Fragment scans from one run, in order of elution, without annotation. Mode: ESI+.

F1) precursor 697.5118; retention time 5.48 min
|M/Z|relative abundance|
|:---|:---|
|81.032|5|
|99.046|32|
|101.063|5|
|115.043|16|
|117.059|13|
|120.051|6|
|133.057|7|
|157.095|100|
|158.099|12|
|175.110|6|
|195.089|5|
|215.144|5|
|226.100|7|
|428.205|9|
|429.209|5|
|523.465|8|
|658.421|6|
|660.395|5|
|664.422|7|
|664.933|5|
|676.740|7|
|677.411|4|
|693.477|6|
|693.916|11|
|694.449|35|
|694.947|27|
|695.440|47|
|695.940|43|

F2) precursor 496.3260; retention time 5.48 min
|M/Z|relative abundance|
|:---|:---|
|495.298|2|
|495.801|1|
|496.325|100|

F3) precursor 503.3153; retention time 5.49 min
|M/Z|relative abundance|
|:---|:---|
|70.026|1|
|86.061|2|
|117.022|4|
|123.085|4|
|136.046|2|
|195.065|2|
|196.182|1|
|217.110|1|
|229.137|4|
|430.360|4|
|431.373|3|
|466.291|3|
|466.793|3|
|467.302|33|
|467.805|15|
|468.305|12|
|468.805|2|
|501.315|2|
|501.374|4|
|503.315|100|

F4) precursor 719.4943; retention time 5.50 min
|M/Z|relative abundance|
|:---|:---|
|677.447|1|
|719.494|100|

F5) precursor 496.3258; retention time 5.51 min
|M/Z|relative abundance|
|:---|:---|
|495.298|2|
|495.805|1|
|496.325|100|

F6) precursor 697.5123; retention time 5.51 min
|M/Z|relative abundance|
|:---|:---|
|97.031|9|
|99.047|41|
|115.043|40|
|116.046|8|
|117.060|9|
|120.050|7|
|133.057|18|
|144.050|7|
|157.096|100|
|158.100|15|
|166.064|6|
|177.090|6|
|203.081|5|
|244.111|7|
|331.150|11|
|341.169|7|
|428.207|11|
|523.467|11|
|657.425|7|
|658.422|6|
|665.913|7|
|677.087|10|
|693.453|6|
|693.933|20|
|694.441|39|
|694.945|28|
|695.440|64|
|695.940|54|

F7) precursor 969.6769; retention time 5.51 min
|M/Z|relative abundance|
|:---|:---|
|967.629|2|
|969.676|100|

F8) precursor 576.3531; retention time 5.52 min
|M/Z|relative abundance|
|:---|:---|
|70.025|8|
|110.038|48|
|111.039|6|
|116.039|16|
|138.035|7|
|178.111|27|
|179.116|5|
|183.126|56|
|184.129|6|
|206.108|7|
|211.123|65|
|212.126|12|
|217.099|5|
|223.136|100|
|224.137|14|
|229.137|18|
|251.133|64|
|252.134|10|
|326.193|21|
|461.284|10|
|462.279|6|
|525.341|6|
|532.338|4|
|532.841|6|
|540.354|9|
|540.855|4|
|572.830|6|
|573.334|7|

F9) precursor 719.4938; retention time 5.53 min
|M/Z|relative abundance|
|:---|:---|
|89.024|1|
|133.057|1|
|677.444|1|
|696.092|1|
|696.430|1|
|717.470|1|
|717.953|1|
|719.494|100|

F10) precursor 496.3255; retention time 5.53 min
|M/Z|relative abundance|
|:---|:---|
|495.298|2|
|495.799|1|
|496.325|100|

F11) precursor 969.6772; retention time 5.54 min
|M/Z|relative abundance|
|:---|:---|
|967.625|2|
|969.676|100|

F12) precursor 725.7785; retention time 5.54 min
|M/Z|relative abundance|
|:---|:---|
|89.024|3|
|133.056|6|
|144.049|3|
|166.065|3|
|177.089|6|
|188.081|2|
|221.119|1|
|232.109|1|
|428.216|1|
|666.735|1|
|667.078|2|
|681.419|5|
|681.748|6|
|682.089|2|
|693.443|1|
|695.454|1|
|696.093|7|
|696.428|6|
|696.762|3|
|697.096|2|
|710.762|1|
|711.102|2|
|722.443|5|
|722.504|9|
|722.944|4|
|723.471|22|
|723.972|16|
|725.777|100|

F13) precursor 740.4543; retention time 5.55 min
|M/Z|relative abundance|
|:---|:---|
|89.023|4|
|133.058|7|
|144.049|7|
|166.065|5|
|177.088|4|
|188.081|2|
|232.109|4|
|331.161|2|
|666.746|2|
|667.071|2|
|667.397|2|
|681.412|2|
|681.749|3|
|682.093|3|
|696.091|10|
|696.424|8|
|696.756|6|
|697.107|2|
|701.460|2|
|701.967|2|
|710.768|9|
|711.099|9|
|711.436|7|
|711.774|2|
|737.468|25|
|737.971|13|
|738.471|10|
|740.453|100|

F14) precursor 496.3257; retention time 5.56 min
|M/Z|relative abundance|
|:---|:---|
|495.304|2|
|495.811|1|
|496.325|100|

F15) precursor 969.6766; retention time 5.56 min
|M/Z|relative abundance|
|:---|:---|
|966.605|3|
|967.110|2|
|967.623|3|
|968.109|1|
|969.675|100|

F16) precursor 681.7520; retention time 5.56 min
|M/Z|relative abundance|
|:---|:---|
|89.024|4|
|133.056|3|
|144.048|5|
|166.064|4|
|177.089|3|
|188.080|2|
|230.095|1|
|254.126|1|
|537.487|2|
|538.485|1|
|637.384|2|
|637.726|3|
|649.411|1|
|652.066|4|
|652.400|5|
|652.731|2|
|653.064|1|
|666.741|1|
|678.415|7|
|678.728|1|
|678.919|5|
|679.443|23|
|679.945|16|
|681.750|100|

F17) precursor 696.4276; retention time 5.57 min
|M/Z|relative abundance|
|:---|:---|
|89.025|3|
|117.059|1|
|133.058|7|
|144.049|6|
|157.098|1|
|166.065|3|
|177.089|4|
|188.080|1|
|195.064|1|
|210.097|2|
|637.387|3|
|637.722|2|
|638.057|2|
|652.066|5|
|652.402|5|
|652.734|3|
|653.058|2|
|657.423|2|
|666.738|6|
|667.073|8|
|667.407|2|
|667.758|1|
|692.382|1|
|693.440|19|
|693.943|16|
|694.080|1|
|694.446|10|
|696.427|100|

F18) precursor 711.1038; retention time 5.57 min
|M/Z|relative abundance|
|:---|:---|
|89.024|3|
|133.057|5|
|144.049|5|
|166.064|4|
|177.088|3|
|188.079|3|
|232.111|2|
|537.485|4|
|637.395|3|
|652.066|4|
|652.398|4|
|652.731|3|
|653.400|2|
|666.739|8|
|667.072|7|
|667.406|4|
|667.743|2|
|679.439|2|
|679.940|2|
|681.415|9|
|681.747|9|
|682.089|3|
|696.082|2|
|708.373|2|
|708.440|8|
|708.955|4|
|709.444|3|
|711.101|100|

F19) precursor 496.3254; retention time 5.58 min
|M/Z|relative abundance|
|:---|:---|
|117.058|1|
|120.051|1|
|352.312|1|
|441.218|1|
|496.324|100|

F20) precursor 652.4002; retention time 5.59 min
|M/Z|relative abundance|
|:---|:---|
|89.024|2|
|133.056|6|
|144.048|3|
|166.066|4|
|177.086|4|
|188.079|2|
|210.096|1|
|244.112|8|
|245.117|1|
|289.145|2|
|377.198|1|
|440.241|2|
|441.246|1|
|608.044|1|
|608.376|2|
|608.704|1|
|620.404|2|
|622.714|5|
|623.046|4|
|623.373|2|
|649.042|1|
|649.413|27|
|649.714|2|
|649.914|16|
|650.062|1|
|650.417|11|
|652.399|100|

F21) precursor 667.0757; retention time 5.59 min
|M/Z|relative abundance|
|:---|:---|
|89.023|2|
|131.042|2|
|133.056|5|
|144.049|3|
|166.064|5|
|177.089|3|
|188.077|3|
|195.065|2|
|229.131|1|
|232.108|1|
|341.171|1|
|375.187|1|
|519.266|1|
|622.713|4|
|623.049|5|
|623.378|3|
|635.418|5|
|637.389|6|
|637.721|5|
|638.065|2|
|652.061|2|
|652.404|2|
|663.885|1|
|664.429|8|
|664.927|9|
|665.057|1|
|665.419|3|
|667.075|100|

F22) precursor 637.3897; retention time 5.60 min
|M/Z|relative abundance|
|:---|:---|
|89.024|4|
|133.057|5|
|144.051|2|
|166.064|2|
|177.088|4|
|565.343|3|
|565.846|2|
|605.391|2|
|606.393|2|
|608.036|3|
|608.369|4|
|608.701|2|
|634.390|23|
|634.893|18|
|635.415|37|
|637.389|100|

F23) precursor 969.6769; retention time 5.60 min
|M/Z|relative abundance|
|:---|:---|
|428.206|1|
|966.606|6|
|967.109|6|
|967.663|14|
|968.112|1|
|969.678|100|

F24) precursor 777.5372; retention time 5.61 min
|M/Z|relative abundance|
|:---|:---|
|735.494|1|
|774.508|1|
|775.010|1|
|777.537|100|

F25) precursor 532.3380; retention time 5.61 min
|M/Z|relative abundance|
|:---|:---|
|117.024|2|
|117.058|2|
|229.134|3|
|496.325|44|
|496.827|24|
|497.331|8|
|497.829|2|
|532.337|100|

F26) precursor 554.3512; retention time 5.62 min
|M/Z|relative abundance|
|:---|:---|
|89.024|1|
|117.022|1|
|133.057|1|
|136.045|1|
|211.123|1|
|228.966|1|
|229.135|1|
|245.096|2|
|326.194|2|
|360.181|1|
|467.303|1|
|518.336|1|
|518.847|1|
|525.347|7|
|525.851|2|
|526.351|1|
|552.355|1|
|554.351|100|

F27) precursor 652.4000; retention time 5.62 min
|M/Z|relative abundance|
|:---|:---|
|133.058|4|
|221.117|4|
|244.112|18|
|519.256|4|
|608.033|4|
|620.411|4|
|622.710|6|
|649.414|82|
|649.917|55|
|650.419|21|
|652.399|100|

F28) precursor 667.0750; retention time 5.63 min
|M/Z|relative abundance|
|:---|:---|
|89.025|4|
|133.058|7|
|177.086|5|
|195.065|20|
|212.086|3|
|244.110|5|
|363.164|3|
|519.255|7|
|622.713|9|
|623.051|3|
|623.377|3|
|624.375|4|
|627.407|3|
|627.900|4|
|635.417|4|
|637.391|11|
|637.720|14|
|638.059|5|
|638.382|3|
|642.692|3|
|663.400|3|
|663.468|5|
|663.919|4|
|664.443|16|
|664.934|12|
|665.387|3|
|665.449|5|
|667.075|100|

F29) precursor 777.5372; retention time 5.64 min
|M/Z|relative abundance|
|:---|:---|
|774.504|1|
|777.537|100|

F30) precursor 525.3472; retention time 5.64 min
|M/Z|relative abundance|
|:---|:---|
|117.058|1|
|175.107|1|
|229.135|1|
|525.346|100|

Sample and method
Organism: Paenibacillus
Acquired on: impact HD
Sample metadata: time: 48 h; material: bacterial culture extract; medium: BHI
Data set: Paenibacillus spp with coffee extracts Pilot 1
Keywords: Paenibacillus, Coffee
